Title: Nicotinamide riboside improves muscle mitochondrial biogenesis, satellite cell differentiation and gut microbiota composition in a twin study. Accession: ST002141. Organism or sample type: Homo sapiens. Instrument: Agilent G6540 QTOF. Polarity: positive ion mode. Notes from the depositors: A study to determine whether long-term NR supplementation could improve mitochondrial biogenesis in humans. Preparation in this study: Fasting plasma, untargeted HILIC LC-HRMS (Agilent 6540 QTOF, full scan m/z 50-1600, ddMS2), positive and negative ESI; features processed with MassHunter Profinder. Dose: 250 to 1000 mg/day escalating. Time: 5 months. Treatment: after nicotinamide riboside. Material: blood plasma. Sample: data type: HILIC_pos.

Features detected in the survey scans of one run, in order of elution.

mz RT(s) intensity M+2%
203.062 302 5.1e2 -
111.091 302 3.9e2 -
761.046 303 2.0e3 -
280.987 303 1.9e3 -
178.086 303 1.4e3 -
123.084 303 1.0e3 -
396.040 303 9.4e2 -
538.984 303 7.3e2 -
326.992 303 6.2e2 -
242.223 303 4.9e2 -
234.982 304 1.0e3 -
460.966 304 7.9e2 -
600.469 304 7.1e2 -
425.367 304 6.3e2 -
339.345 304 5.3e2 -
59.060 304 5.6e2 -
114.057 304 5.2e2 -
227.177 304 4.6e2 -
237.233 304 4.0e2 -
241.155 305 1.7e3 -
158.067 305 8.5e2 -
128.081 305 4.9e2 -
338.342 305 2.0e3 -
380.337 305 1.3e3 -
226.159 305 9.6e2 -
129.102 305 7.5e2 -
435.323 305 6.3e2 -
408.368 306 1.3e3 -
105.953 306 8.1e2 -
439.382 306 7.9e2 -
226.189 306 4.4e2 -
316.322 306 4.2e2 -
352.896 306 4.1e2 -
679.510 306 4.0e2 -
89.059 306 3.7e2 -
424.363 307 1.5e3 -
663.453 307 1.1e3 -
298.025 307 1.1e3 -
391.286 307 1.1e3 -
658.509 307 7.0e2 -
